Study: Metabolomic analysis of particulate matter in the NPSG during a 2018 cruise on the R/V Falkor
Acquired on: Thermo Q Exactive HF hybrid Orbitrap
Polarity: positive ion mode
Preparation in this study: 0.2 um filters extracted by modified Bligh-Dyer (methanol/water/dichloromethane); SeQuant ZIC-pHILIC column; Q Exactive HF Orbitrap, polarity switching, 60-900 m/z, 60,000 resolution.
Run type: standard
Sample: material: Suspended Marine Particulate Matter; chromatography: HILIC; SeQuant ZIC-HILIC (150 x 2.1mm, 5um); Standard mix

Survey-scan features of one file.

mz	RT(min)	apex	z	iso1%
107.049	2.69	5.1e4	-	-
317.160	2.71	5.5e4	-	-
259.118	2.72	5.3e4	-	-
198.149	2.72	5.1e4	-	-
264.181	2.72	5.1e4	-	-
454.265	2.72	4.8e4	-	-
299.185	2.72	4.7e4	-	-
222.149	2.74	7.7e4	-	-
278.212	2.74	7.4e4	-	-
233.113	2.74	5.5e4	-	-
273.170	2.74	5.3e4	-	-
199.042	2.74	4.7e4	-	-
142.054	2.74	4.5e4	-	-
142.086	2.75	5.1e4	-	-
126.078	2.75	4.5e4	-	-
96.045	2.77	6.7e4	-	-
151.098	2.77	4.7e4	-	-
434.275	2.77	4.6e4	-	-
190.050	2.78	1.0e5	-	-
267.122	2.78	4.5e4	-	-
249.083	2.80	8.3e4	-	-
231.073	2.81	7.2e4	-	-
84.056	2.81	6.2e4	-	-
224.128	2.81	6.0e4	-	-
192.102	2.81	5.6e4	-	-
346.186	2.81	4.9e4	-	-
329.196	2.83	4.7e4	-	-
101.079	2.83	4.4e4	-	-
128.954	2.84	7.4e4	-	-
221.117	2.86	6.0e4	-	-
141.054	2.86	5.7e4	-	-
199.169	2.86	5.3e4	-	-
173.117	2.87	6.6e4	-	-
172.133	2.89	5.6e4	-	-
126.041	2.89	5.6e4	-	-
157.122	2.89	5.1e4	-	-
240.142	2.90	6.8e4	-	-
157.050	2.92	6.1e4	-	-
299.185	2.92	6.1e4	-	-
148.087	2.92	4.8e4	-	-
318.155	2.93	6.6e4	-	-
404.264	2.93	6.2e4	-	-
163.098	2.93	6.2e4	-	-
232.191	2.93	5.5e4	-	-
105.954	2.93	5.4e4	-	-
112.084	2.95	9.0e4	-	-
308.207	2.95	7.5e4	-	-
228.131	2.95	7.4e4	-	-
214.144	2.95	7.1e4	-	-
259.117	2.95	6.6e4	-	-
147.081	2.95	6.6e4	-	-
184.105	2.95	5.9e4	-	-
227.091	2.95	5.3e4	-	-
360.238	2.95	4.6e4	-	-
180.138	2.96	9.1e4	-	-
277.199	2.96	7.7e4	-	-
340.197	2.96	7.3e4	-	-
325.202	2.96	6.6e4	-	-
376.197	2.96	6.3e4	-	-
285.133	2.96	5.9e4	-	-
140.107	2.96	5.8e4	-	-
434.274	2.96	5.8e4	-	-
162.985	2.96	5.3e4	-	-
183.113	2.96	5.2e4	-	-
228.015	2.98	9.3e4	-	-
311.185	2.98	8.9e4	-	-
418.243	2.98	7.7e4	-	-
294.952	2.98	7.5e4	-	-
251.164	2.98	7.2e4	-	-
390.249	2.98	6.2e4	-	-
167.154	2.98	5.8e4	-	-
108.081	2.98	5.5e4	-	-
149.604	2.99	1.0e5	-	-
137.133	2.99	7.1e4	-	-
159.117	2.99	6.3e4	-	-
340.348	2.99	6.0e4	-	-
96.089	2.99	5.9e4	-	-
325.164	2.99	5.8e4	-	-
236.149	2.99	5.0e4	-	-
357.191	3.00	9.3e4	-	-
317.159	3.00	6.8e4	-	-
392.288	3.00	6.7e4	-	-
434.238	3.00	6.5e4	-	-
362.181	3.00	6.1e4	-	-
295.190	3.00	5.9e4	-	-
462.270	3.00	5.5e4	-	-
105.074	3.00	4.7e4	-	-
108.043	3.02	1.1e5	-	-
549.128	3.02	9.8e4	-	-
168.102	3.02	9.4e4	-	-
438.270	3.02	8.7e4	-	-
450.270	3.02	8.0e4	-	-
207.138	3.02	7.3e4	-	-
332.170	3.02	6.5e4	-	-
448.254	3.02	6.0e4	-	-
406.243	3.04	8.9e4	-	-
143.067	3.04	7.8e4	-	-
234.077	3.04	7.3e4	-	-
102.022	3.04	5.8e4	-	-
221.117	3.05	6.9e4	-	-
161.133	3.05	6.4e4	-	-
94.040	3.06	1.1e5	-	-
178.123	3.06	8.5e4	-	-
174.055	3.06	7.9e4	-	-
227.297	3.06	7.7e4	-	-
196.133	3.06	7.1e4	-	-
218.102	3.06	6.8e4	-	-
135.067	3.06	5.5e4	-	-
256.264	3.08	9.5e4	-	-
168.991	3.08	9.0e4	-	-
164.107	3.08	7.5e4	-	-
71.050	3.08	6.6e4	-	-
133.051	3.08	5.6e4	-	-
338.181	3.08	5.5e4	-	-
251.898	3.08	5.2e4	-	-
494.296	3.08	4.8e4	-	-
325.201	3.09	7.0e4	-	-
102.034	3.09	6.2e4	-	-
316.212	3.09	6.0e4	-	-
196.097	3.09	5.7e4	-	-
148.087	3.09	5.2e4	-	-
147.117	3.11	1.0e5	-	-
175.112	3.11	8.8e4	-	-
396.223	3.11	8.5e4	-	-
337.205	3.11	8.4e4	-	-
210.112	3.11	8.3e4	-	-
374.217	3.11	8.1e4	-	-
254.087	3.11	6.9e4	-	-
262.129	3.11	6.5e4	-	-
420.223	3.11	5.7e4	-	-
150.553	3.13	1.1e5	-	-
335.189	3.13	6.2e4	-	-
237.072	3.14	7.6e4	-	-
93.041	3.16	8.7e4	-	-
271.116	3.16	6.5e4	-	-
227.091	3.16	6.3e4	-	-
212.136	3.16	5.5e4	-	-
126.103	3.17	9.5e4	-	-
100.040	3.17	9.5e4	-	-
329.158	3.17	7.4e4	-	-
565.173	3.17	6.8e4	-	-
103.051	3.17	6.5e4	-	-
265.143	3.17	5.8e4	-	-
90.055	3.17	5.3e4	-	-
153.077	3.17	5.2e4	-	-
253.180	3.19	8.5e4	-	-
275.149	3.19	7.4e4	-	-
167.143	3.19	7.1e4	-	-
91.042	3.20	7.1e4	-	-
251.079	3.20	7.1e4	-	-
313.000	3.20	6.6e4	-	-
125.090	3.20	6.3e4	-	-
304.212	3.20	6.2e4	-	-
187.144	3.20	6.0e4	-	-
313.044	3.22	9.5e4	-	-
547.147	3.22	8.3e4	-	-
102.034	3.22	8.3e4	-	-
143.107	3.22	7.4e4	-	-
408.259	3.22	6.8e4	-	-
222.170	3.22	6.6e4	-	-
167.093	3.22	6.6e4	-	-
248.113	3.22	6.1e4	-	-
362.181	3.22	5.9e4	-	-
300.180	3.22	5.8e4	-	-
228.232	3.22	5.6e4	-	-
153.074	3.22	4.9e4	-	-
85.065	3.23	8.1e4	-	-
390.212	3.23	7.9e4	-	-
199.181	3.23	5.9e4	-	-
239.021	3.23	5.5e4	-	-
297.170	3.25	9.5e4	-	-
185.154	3.25	9.0e4	-	-
106.065	3.25	7.5e4	-	-
117.055	3.25	7.3e4	-	-
236.149	3.25	6.9e4	-	-
237.112	3.25	6.0e4	-	-
354.212	3.25	5.9e4	-	-
163.098	3.25	5.6e4	-	-
343.174	3.25	5.4e4	-	-
135.067	3.25	5.1e4	-	-
269.175	3.26	1.0e5	-	-
454.265	3.26	8.7e4	-	-
376.196	3.26	8.3e4	-	-
107.050	3.26	7.8e4	-	-
102.047	3.26	7.5e4	-	-
264.181	3.26	6.9e4	-	-
151.098	3.26	6.3e4	-	-
214.144	3.26	6.1e4	-	-
136.087	3.26	5.7e4	-	-
325.164	3.26	5.4e4	-	-
329.196	3.26	4.8e4	-	-
60.045	3.28	1.0e5	-	-
127.112	3.28	8.2e4	-	-
360.201	3.28	7.7e4	-	-
172.133	3.28	7.6e4	-	-
191.107	3.28	6.8e4	-	-
159.117	3.28	6.2e4	-	-
271.190	3.28	6.2e4	-	-
183.113	3.28	6.1e4	-	-
390.248	3.28	4.7e4	-	-
420.259	3.29	9.3e4	-	-
149.082	3.29	8.4e4	-	-
295.190	3.29	7.1e4	-	-
357.098	3.29	6.6e4	-	-
396.037	3.29	6.4e4	-	-
240.123	3.29	5.4e4	-	-
378.248	3.29	5.1e4	-	-
330.191	3.29	5.0e4	-	-
126.042	3.29	4.7e4	-	-
287.149	3.31	7.8e4	-	-
207.138	3.31	7.6e4	-	-
105.045	3.31	6.2e4	-	-
120.972	3.31	5.9e4	-	-
153.102	3.31	5.3e4	-	-
225.123	3.31	5.0e4	-	-
167.143	3.32	7.5e4	-	-
140.004	3.32	7.3e4	-	-
207.101	3.32	6.1e4	-	-
128.107	3.32	4.7e4	-	-
84.064	3.34	1.0e5	-	-
313.143	3.34	8.1e4	-	-
226.107	3.34	7.0e4	-	-
192.102	3.34	6.7e4	-	-
198.149	3.34	6.4e4	-	-
220.154	3.34	4.9e4	-	-
310.186	3.36	9.3e4	-	-
144.081	3.36	9.1e4	-	-
178.123	3.36	8.3e4	-	-
281.138	3.36	5.8e4	-	-
226.144	3.36	4.7e4	-	-
224.128	3.37	6.4e4	-	-
167.154	3.37	6.3e4	-	-
138.099	3.40	5.2e4	-	-
286.165	3.40	4.6e4	-	-
141.054	3.43	1.1e5	-	-
96.089	3.43	6.8e4	-	-
244.191	3.43	6.4e4	-	-
100.040	3.43	5.3e4	-	-
163.133	3.45	4.7e4	-	-
67.055	3.45	4.7e4	-	-
217.057	3.46	1.2e5	-	-
337.205	3.46	6.8e4	-	-
142.123	3.46	6.6e4	-	-
422.275	3.46	5.8e4	-	-
329.196	3.46	5.3e4	-	-
105.074	3.48	4.1e4	-	-
113.035	3.49	1.0e5	-	-
432.259	3.49	5.7e4	-	-
268.154	3.49	5.6e4	-	-
271.116	3.49	5.3e4	-	-
265.144	3.49	5.2e4	-	-
281.138	3.49	4.7e4	-	-
304.212	3.51	7.0e4	-	-
142.086	3.51	6.5e4	-	-
235.068	3.51	6.5e4	-	-
147.984	3.51	5.6e4	-	-
139.050	3.52	5.2e4	-	-
128.107	3.52	4.5e4	-	-
182.118	3.54	8.6e4	-	-
135.067	3.54	6.1e4	-	-
228.232	3.54	4.7e4	-	-
222.097	3.54	4.6e4	-	-
213.160	3.55	7.4e4	-	-
335.189	3.55	6.3e4	-	-
161.132	3.55	6.1e4	-	-
138.103	3.55	5.9e4	-	-
205.122	3.55	5.6e4	-	-
354.212	3.55	5.3e4	-	-
184.097	3.55	5.1e4	-	-
227.091	3.55	5.1e4	-	-
221.154	3.55	4.8e4	-	-
448.254	3.55	4.8e4	-	-
150.027	3.55	4.1e4	-	-
153.074	3.57	8.0e4	-	-
154.123	3.57	6.8e4	-	-
143.067	3.57	5.6e4	-	-
222.149	3.58	6.6e4	-	-
153.102	3.58	5.0e4	-	-
271.190	3.58	5.0e4	-	-
204.087	3.60	8.8e4	-	-
327.180	3.61	7.7e4	-	-
140.004	3.61	6.1e4	-	-
101.079	3.61	5.8e4	-	-
83.086	3.61	5.2e4	-	-
96.045	3.66	1.1e5	-	-
352.233	3.66	8.7e4	-	-
126.103	3.66	5.9e4	-	-
259.154	3.66	5.0e4	-	-
138.099	3.67	5.6e4	-	-
223.133	3.69	1.2e5	-	-
103.087	3.69	7.9e4	-	-
196.097	3.69	7.6e4	-	-
123.683	3.69	6.7e4	-	-
124.397	3.69	6.5e4	-	-
159.117	3.69	5.9e4	-	-
313.000	3.69	5.8e4	-	-
110.105	3.69	5.6e4	-	-
239.021	3.69	5.2e4	-	-
299.149	3.70	1.0e5	-	-
332.170	3.70	8.3e4	-	-
175.112	3.70	8.0e4	-	-
418.243	3.70	7.4e4	-	-
163.098	3.70	6.1e4	-	-
136.076	3.70	6.1e4	-	-
148.087	3.70	5.8e4	-	-
214.144	3.70	5.3e4	-	-
272.149	3.72	7.1e4	-	-
79.042	3.72	6.7e4	-	-
295.191	3.72	6.6e4	-	-
434.238	3.72	6.2e4	-	-
450.270	3.72	6.0e4	-	-
346.186	3.72	5.9e4	-	-
299.185	3.72	5.8e4	-	-
153.077	3.72	5.8e4	-	-
128.082	3.72	5.2e4	-	-
120.972	3.72	4.9e4	-	-
381.230	3.72	4.3e4	-	-
329.158	3.73	5.6e4	-	-
138.055	3.73	5.1e4	-	-
97.040	3.73	4.4e4	-	-
225.148	3.75	9.4e4	-	-
239.164	3.75	8.3e4	-	-
203.092	3.75	7.7e4	-	-
173.117	3.75	7.3e4	-	-
340.348	3.75	6.6e4	-	-
237.112	3.75	5.9e4	-	-
224.128	3.75	5.6e4	-	-
198.113	3.75	5.3e4	-	-
128.954	3.76	7.7e4	-	-
316.175	3.76	7.5e4	-	-
331.175	3.76	7.5e4	-	-
244.191	3.76	6.5e4	-	-
243.159	3.76	5.2e4	-	-
329.195	3.78	4.8e4	-	-
162.984	3.78	4.6e4	-	-
197.008	3.79	4.7e4	-	-
167.093	3.81	5.8e4	-	-
128.082	3.82	7.2e4	-	-
289.164	3.82	6.9e4	-	-
360.238	3.82	6.2e4	-	-
290.269	3.82	6.2e4	-	-
286.165	3.82	6.1e4	-	-
222.170	3.82	6.1e4	-	-
378.248	3.82	5.6e4	-	-
122.105	3.82	5.6e4	-	-
125.090	3.82	5.5e4	-	-
157.122	3.82	5.4e4	-	-
273.170	3.84	5.6e4	-	-
228.159	3.84	5.5e4	-	-
193.134	3.84	5.3e4	-	-
126.103	3.84	5.2e4	-	-
265.144	3.84	5.1e4	-	-
267.122	3.84	4.5e4	-	-
360.201	3.85	7.2e4	-	-
331.100	3.87	1.0e5	-	-
244.118	3.87	5.7e4	-	-
101.079	3.87	5.2e4	-	-
343.175	3.87	4.7e4	-	-
149.133	3.88	7.6e4	-	-
279.159	3.88	7.3e4	-	-
192.102	3.88	6.7e4	-	-
196.133	3.88	6.4e4	-	-
243.207	3.88	6.4e4	-	-
183.161	3.88	5.1e4	-	-
466.265	3.88	4.8e4	-	-
207.138	3.90	7.3e4	-	-
136.087	3.90	5.0e4	-	-
315.180	3.91	8.6e4	-	-
219.175	3.91	6.3e4	-	-
392.288	3.91	6.1e4	-	-
167.154	3.91	6.0e4	-	-
243.159	3.91	5.5e4	-	-
138.099	3.91	5.5e4	-	-
394.244	3.93	9.8e4	-	-
161.133	3.93	6.0e4	-	-
137.071	3.93	5.8e4	-	-
163.098	3.93	5.6e4	-	-
382.207	3.94	4.9e4	-	-
519.087	3.96	7.1e4	-	-
121.966	3.96	5.7e4	-	-
137.133	3.96	5.6e4	-	-
122.105	3.96	5.4e4	-	-
226.144	3.96	4.9e4	-	-
120.972	3.96	4.1e4	-	-
147.080	3.97	6.7e4	-	-
295.190	3.97	5.8e4	-	-
329.158	3.97	5.0e4	-	-
108.081	3.97	4.7e4	-	-
329.196	3.97	4.6e4	-	-
313.000	3.97	4.6e4	-	-
184.105	3.99	7.0e4	-	-
221.117	3.99	6.6e4	-	-
304.212	3.99	5.1e4	-	-
199.042	3.99	4.8e4	-	-
362.181	3.99	4.5e4	-	-
324.077	3.99	4.4e4	-	-
130.050	4.00	5.7e4	-	-
184.097	4.05	5.3e4	-	-
142.123	4.05	5.2e4	-	-
316.212	4.08	5.4e4	-	-
